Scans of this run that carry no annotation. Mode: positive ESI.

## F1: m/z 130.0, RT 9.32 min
| m/z | rel. int. |
|---|---|
| 68.0 | 100 |
| 126.0 | 98 |
| 116.9 | 90 |
| 127.0 | 86 |
| 53.1 | 63 |
| 106.5 | 57 |
| 54.3 | 53 |
| 105.3 | 43 |

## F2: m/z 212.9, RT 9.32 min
| m/z | rel. int. |
|---|---|
| 134.0 | 100 |
| 125.0 | 85 |
| 107.0 | 55 |
| 143.0 | 51 |
| 173.0 | 41 |
| 200.9 | 39 |
| 164.0 | 36 |
| 116.0 | 35 |
| 136.9 | 31 |
| 146.0 | 29 |
| 122.7 | 28 |
| 198.0 | 27 |
| 125.5 | 25 |
| 126.0 | 23 |
| 193.0 | 23 |
| 185.0 | 23 |
| 174.0 | 21 |
| 176.0 | 21 |

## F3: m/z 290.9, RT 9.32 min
| m/z | rel. int. |
|---|---|
| 276.1 | 100 |
| 223.9 | 46 |
| 168.1 | 43 |
| 242.0 | 38 |
| 253.9 | 37 |
| 194.0 | 36 |
| 167.0 | 35 |
| 188.1 | 34 |
| 247.5 | 34 |
| 145.1 | 33 |
| 270.8 | 33 |
| 249.0 | 32 |
| 291.0 | 32 |
| 212.0 | 30 |
| 212.9 | 30 |
| 230.1 | 30 |
| 239.9 | 30 |
| 260.9 | 30 |

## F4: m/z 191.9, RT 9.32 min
| m/z | rel. int. |
|---|---|
| 134.9 | 100 |
| 147.0 | 62 |
| 125.0 | 60 |
| 162.0 | 55 |
| 159.0 | 51 |
| 125.7 | 49 |
| 116.0 | 48 |
| 75.3 | 47 |
| 172.0 | 47 |
| 114.0 | 46 |
| 116.9 | 46 |
| 130.0 | 44 |
| 56.5 | 43 |
| 143.5 | 43 |
| 158.0 | 41 |
| 168.9 | 41 |
| 138.9 | 40 |
| 181.0 | 39 |

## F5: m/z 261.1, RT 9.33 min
| m/z | rel. int. |
|---|---|
| 235.0 | 100 |
| 244.9 | 95 |
| 246.1 | 92 |
| 200.1 | 79 |
| 173.0 | 63 |
| 245.9 | 61 |
| 216.9 | 59 |
| 226.9 | 57 |
| 253.0 | 53 |
| 93.2 | 45 |
| 136.9 | 45 |
| 199.0 | 43 |
| 130.0 | 42 |
| 186.5 | 40 |
| 185.9 | 39 |
| 134.0 | 38 |
| 194.0 | 37 |
| 198.9 | 37 |

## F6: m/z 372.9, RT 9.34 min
| m/z | rel. int. |
|---|---|
| 354.9 | 100 |
| 372.9 | 80 |
| 355.9 | 61 |
| 336.9 | 58 |
| 308.9 | 55 |
| 317.0 | 41 |
| 232.9 | 40 |
| 321.2 | 37 |
| 336.6 | 34 |
| 282.1 | 33 |
| 329.9 | 33 |
| 164.7 | 33 |
| 339.4 | 32 |
| 251.9 | 31 |
| 318.9 | 30 |
| 295.9 | 29 |
| 334.5 | 29 |
| 153.7 | 29 |

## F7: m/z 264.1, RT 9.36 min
| m/z | rel. int. |
|---|---|
| 246.1 | 100 |
| 234.9 | 64 |
| 200.1 | 61 |
| 226.9 | 58 |
| 228.1 | 49 |
| 182.1 | 45 |
| 244.9 | 39 |
| 218.1 | 34 |
| 214.1 | 33 |
| 198.9 | 33 |
| 216.9 | 32 |
| 186.4 | 29 |
| 251.9 | 28 |
| 248.1 | 28 |
| 215.9 | 27 |
| 213.6 | 26 |
| 134.0 | 25 |
| 190.9 | 25 |

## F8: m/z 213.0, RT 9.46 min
| m/z | rel. int. |
|---|---|
| 134.0 | 100 |
| 135.0 | 31 |
| 143.0 | 28 |
| 164.0 | 24 |
| 166.0 | 23 |
| 125.0 | 22 |
| 134.9 | 21 |
| 98.0 | 20 |
| 182.9 | 18 |
| 173.0 | 15 |
| 206.9 | 14 |
| 117.0 | 14 |
| 178.9 | 13 |
| 125.5 | 13 |
| 136.9 | 13 |
| 116.5 | 13 |
| 138.0 | 12 |
| 112.2 | 12 |

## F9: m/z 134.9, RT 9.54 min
| m/z | rel. int. |
|---|---|
| 125.0 | 100 |
| 107.0 | 73 |
| 84.7 | 47 |
| 98.0 | 46 |
| 107.0 | 46 |
| 116.0 | 42 |
| 89.5 | 40 |
| 114.6 | 40 |
| 134.9 | 40 |
| 133.0 | 38 |
| 98.0 | 38 |
| 124.9 | 38 |
| 117.0 | 35 |
| 108.8 | 35 |
| 120.9 | 34 |
| 98.0 | 32 |
| 105.1 | 28 |
| 128.4 | 25 |

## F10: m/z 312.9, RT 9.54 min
| m/z | rel. int. |
|---|---|
| 294.9 | 100 |
| 276.9 | 62 |
| 296.1 | 57 |
| 312.9 | 48 |
| 281.9 | 47 |
| 295.9 | 43 |
| 278.1 | 42 |
| 248.9 | 34 |
| 249.9 | 33 |
| 221.9 | 31 |
| 233.9 | 31 |
| 290.9 | 31 |
| 107.1 | 30 |
| 235.9 | 30 |
| 250.9 | 30 |
| 277.9 | 29 |
| 260.9 | 29 |
| 291.9 | 28 |

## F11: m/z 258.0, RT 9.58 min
| m/z | rel. int. |
|---|---|
| 235.0 | 100 |
| 234.9 | 67 |
| 125.0 | 46 |
| 240.9 | 45 |
| 107.0 | 43 |
| 198.9 | 43 |
| 106.2 | 42 |
| 171.0 | 42 |
| 90.1 | 40 |
| 158.9 | 40 |
| 177.9 | 40 |
| 97.0 | 39 |
| 224.9 | 38 |
| 212.9 | 38 |
| 232.9 | 38 |
| 237.0 | 37 |
| 165.0 | 36 |
| 211.0 | 36 |

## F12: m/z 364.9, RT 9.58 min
| m/z | rel. int. |
|---|---|
| 307.9 | 100 |
| 304.9 | 86 |
| 351.4 | 49 |
| 245.9 | 48 |
| 236.9 | 47 |
| 249.1 | 46 |
| 118.3 | 45 |
| 300.9 | 45 |
| 212.9 | 44 |
| 265.1 | 44 |
| 262.0 | 43 |
| 289.0 | 43 |
| 305.9 | 43 |
| 348.9 | 43 |
| 337.9 | 41 |
| 300.9 | 39 |
| 344.4 | 38 |
| 316.9 | 37 |

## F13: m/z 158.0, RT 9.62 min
| m/z | rel. int. |
|---|---|
| 134.0 | 100 |
| 143.0 | 33 |
| 116.0 | 29 |
| 125.0 | 28 |
| 107.0 | 21 |
| 134.5 | 20 |
| 126.0 | 20 |
| 127.0 | 19 |
| 143.5 | 18 |
| 107.0 | 18 |
| 135.0 | 18 |
| 116.5 | 13 |
| 147.0 | 11 |
| 98.0 | 11 |
| 145.5 | 11 |
| 118.5 | 11 |
| 127.5 | 11 |
| 119.0 | 11 |

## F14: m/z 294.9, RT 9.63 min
| m/z | rel. int. |
|---|---|
| 276.1 | 100 |
| 230.1 | 61 |
| 258.1 | 52 |
| 269.9 | 50 |
| 273.9 | 47 |
| 112.1 | 46 |
| 198.0 | 46 |
| 257.4 | 44 |
| 267.4 | 44 |
| 215.1 | 42 |
| 276.9 | 41 |
| 248.1 | 39 |
| 263.0 | 39 |
| 277.2 | 39 |
| 205.4 | 39 |
| 295.2 | 39 |
| 264.9 | 38 |
| 210.1 | 37 |

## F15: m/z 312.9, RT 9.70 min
| m/z | rel. int. |
|---|---|
| 294.9 | 100 |
| 312.9 | 76 |
| 276.9 | 58 |
| 296.1 | 37 |
| 271.0 | 25 |
| 257.4 | 24 |
| 291.9 | 23 |
| 136.1 | 22 |
| 297.9 | 22 |
| 214.1 | 22 |
| 160.1 | 21 |
| 174.9 | 21 |
| 216.9 | 20 |
| 299.9 | 20 |
| 270.9 | 20 |
| 250.1 | 20 |
| 183.1 | 19 |
| 207.4 | 19 |

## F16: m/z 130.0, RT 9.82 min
| m/z | rel. int. |
|---|---|
| 118.0 | 100 |
| 50.0 | 90 |
| 111.0 | 90 |
| 115.5 | 79 |
| 113.0 | 76 |
| 48.9 | 71 |
| 106.5 | 68 |
| 109.5 | 66 |

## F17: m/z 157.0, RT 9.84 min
| m/z | rel. int. |
|---|---|
| 134.0 | 100 |
| 143.0 | 86 |
| 116.0 | 62 |
| 125.0 | 54 |
| 107.0 | 50 |
| 116.5 | 43 |
| 117.0 | 36 |
| 107.0 | 31 |
| 98.0 | 31 |
| 135.0 | 31 |
| 143.5 | 26 |
| 145.5 | 22 |
| 134.5 | 21 |
| 125.0 | 20 |
| 155.0 | 20 |
| 126.0 | 20 |
| 107.5 | 19 |
| 108.0 | 17 |

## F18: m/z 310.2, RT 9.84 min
| m/z | rel. int. |
|---|---|
| 294.9 | 100 |
| 276.9 | 95 |
| 268.4 | 49 |
| 263.9 | 47 |
| 299.9 | 47 |
| 261.6 | 46 |
| 266.4 | 46 |
| 268.9 | 46 |
| 298.9 | 43 |
| 153.0 | 42 |
| 300.9 | 41 |
| 236.9 | 40 |
| 269.9 | 40 |
| 291.4 | 40 |
| 258.9 | 39 |
| 261.4 | 39 |
| 146.0 | 39 |
| 255.4 | 38 |

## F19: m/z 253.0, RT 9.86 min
| m/z | rel. int. |
|---|---|
| 235.0 | 100 |
| 253.0 | 35 |
| 216.9 | 33 |
| 198.9 | 32 |
| 217.9 | 24 |
| 235.0 | 16 |
| 236.9 | 11 |
| 199.9 | 9 |
| 235.9 | 9 |
| 231.9 | 8 |
| 173.0 | 8 |
| 205.4 | 8 |
| 177.5 | 7 |
| 211.3 | 7 |
| 236.4 | 7 |
| 235.9 | 7 |
| 239.9 | 7 |
| 151.9 | 7 |

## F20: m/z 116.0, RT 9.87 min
| m/z | rel. int. |
|---|---|
| 100.3 | 100 |

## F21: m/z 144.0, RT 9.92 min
| m/z | rel. int. |
|---|---|
| 134.0 | 100 |
| 125.0 | 68 |
| 116.0 | 67 |
| 135.0 | 62 |
| 115.2 | 54 |
| 107.0 | 53 |
| 125.5 | 53 |
| 133.8 | 45 |
| 134.9 | 45 |
| 117.0 | 41 |
| 114.0 | 38 |
| 134.5 | 38 |
| 139.0 | 33 |
| 98.0 | 30 |
| 62.2 | 29 |
| 119.2 | 9 |

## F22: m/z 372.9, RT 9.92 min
| m/z | rel. int. |
|---|---|
| 354.9 | 100 |
| 290.9 | 58 |
| 355.9 | 39 |
| 336.9 | 35 |
| 319.9 | 34 |
| 123.5 | 29 |
| 364.4 | 28 |
| 265.0 | 27 |
| 337.9 | 27 |
| 304.9 | 26 |
| 333.9 | 26 |
| 295.8 | 25 |
| 315.9 | 24 |
| 340.9 | 24 |
| 372.9 | 24 |
| 346.9 | 23 |
| 354.9 | 23 |
| 337.5 | 23 |

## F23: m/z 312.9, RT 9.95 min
| m/z | rel. int. |
|---|---|
| 294.9 | 100 |
| 276.9 | 77 |
| 295.0 | 51 |
| 261.9 | 38 |
| 300.4 | 36 |
| 301.5 | 34 |
| 232.9 | 33 |
| 278.9 | 32 |
| 286.9 | 32 |
| 225.4 | 31 |
| 276.9 | 31 |
| 304.4 | 30 |
| 287.4 | 29 |
| 302.0 | 29 |
| 261.9 | 29 |
| 312.9 | 29 |
| 297.0 | 28 |
| 236.0 | 28 |

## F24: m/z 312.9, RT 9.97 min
| m/z | rel. int. |
|---|---|
| 294.9 | 100 |
| 276.9 | 75 |
| 312.9 | 68 |
| 258.9 | 49 |
| 247.9 | 36 |
| 252.9 | 35 |
| 264.5 | 35 |
| 299.9 | 28 |
| 262.4 | 27 |
| 183.1 | 26 |
| 260.9 | 26 |
| 273.4 | 26 |
| 255.5 | 26 |
| 268.1 | 26 |
| 296.9 | 26 |
| 299.4 | 26 |
| 165.1 | 25 |
| 233.0 | 25 |

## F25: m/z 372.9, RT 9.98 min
| m/z | rel. int. |
|---|---|
| 354.9 | 100 |
| 372.9 | 89 |
| 290.9 | 66 |
| 338.9 | 61 |
| 230.9 | 57 |
| 309.4 | 57 |
| 356.9 | 40 |
| 309.4 | 39 |
| 336.0 | 38 |
| 330.4 | 37 |
| 259.1 | 36 |
| 295.2 | 35 |
| 355.9 | 35 |
| 332.9 | 35 |
| 337.9 | 35 |
| 252.4 | 34 |
| 340.9 | 34 |
| 314.0 | 33 |

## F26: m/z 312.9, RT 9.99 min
| m/z | rel. int. |
|---|---|
| 294.9 | 100 |
| 276.9 | 98 |
| 296.9 | 50 |
| 277.9 | 48 |
| 312.9 | 48 |
| 258.9 | 37 |
| 254.9 | 33 |
| 295.9 | 33 |
| 53.9 | 26 |
| 256.9 | 24 |
| 296.1 | 24 |
| 260.9 | 23 |
| 281.9 | 23 |
| 274.9 | 23 |
| 233.5 | 22 |
| 246.4 | 22 |
| 271.9 | 22 |
| 221.0 | 21 |

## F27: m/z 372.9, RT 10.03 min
| m/z | rel. int. |
|---|---|
| 354.9 | 100 |
| 372.9 | 69 |
| 336.9 | 51 |
| 355.9 | 44 |
| 318.9 | 44 |
| 249.9 | 43 |
| 224.9 | 41 |
| 337.9 | 41 |
| 355.0 | 39 |
| 289.0 | 35 |
| 153.5 | 33 |
| 346.9 | 33 |
| 173.1 | 32 |
| 360.8 | 31 |
| 305.9 | 30 |
| 180.9 | 29 |
| 336.9 | 29 |
| 280.9 | 28 |

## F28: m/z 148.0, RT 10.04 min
| m/z | rel. int. |
|---|---|
| 143.0 | 100 |
| 130.0 | 73 |
| 126.0 | 70 |
| 134.0 | 56 |
| 136.5 | 56 |
| 135.0 | 55 |
| 136.0 | 55 |
| 108.0 | 52 |
| 134.5 | 48 |
| 116.0 | 47 |
| 135.6 | 46 |
| 144.0 | 45 |
| 69.9 | 44 |
| 144.5 | 44 |
| 125.0 | 37 |
| 143.0 | 37 |
| 101.0 | 36 |
| 107.0 | 33 |

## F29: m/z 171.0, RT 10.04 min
| m/z | rel. int. |
|---|---|
| 134.9 | 100 |
| 134.0 | 60 |
| 153.0 | 45 |
| 135.0 | 35 |
| 127.0 | 33 |
| 157.8 | 32 |
| 90.2 | 29 |
| 107.5 | 29 |
| 87.1 | 28 |
| 127.6 | 28 |
| 48.4 | 27 |
| 130.0 | 27 |
| 116.9 | 27 |
| 76.2 | 26 |
| 134.5 | 26 |
| 118.9 | 24 |
| 111.0 | 23 |
| 155.0 | 23 |

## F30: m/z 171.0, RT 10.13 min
| m/z | rel. int. |
|---|---|
| 125.0 | 100 |
| 134.0 | 56 |
| 116.0 | 43 |
| 153.0 | 36 |
| 143.0 | 35 |
| 171.0 | 29 |
| 134.9 | 29 |
| 150.0 | 25 |
| 134.5 | 24 |
| 135.0 | 24 |
| 168.5 | 23 |
| 98.0 | 23 |
| 107.0 | 23 |
| 135.9 | 21 |
| 114.0 | 20 |
| 116.9 | 20 |
| 147.5 | 19 |
| 116.5 | 18 |

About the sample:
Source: Mus musculus
Acquired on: maXis
Material: intestine
Data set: Autism MIA mouse model 20140808
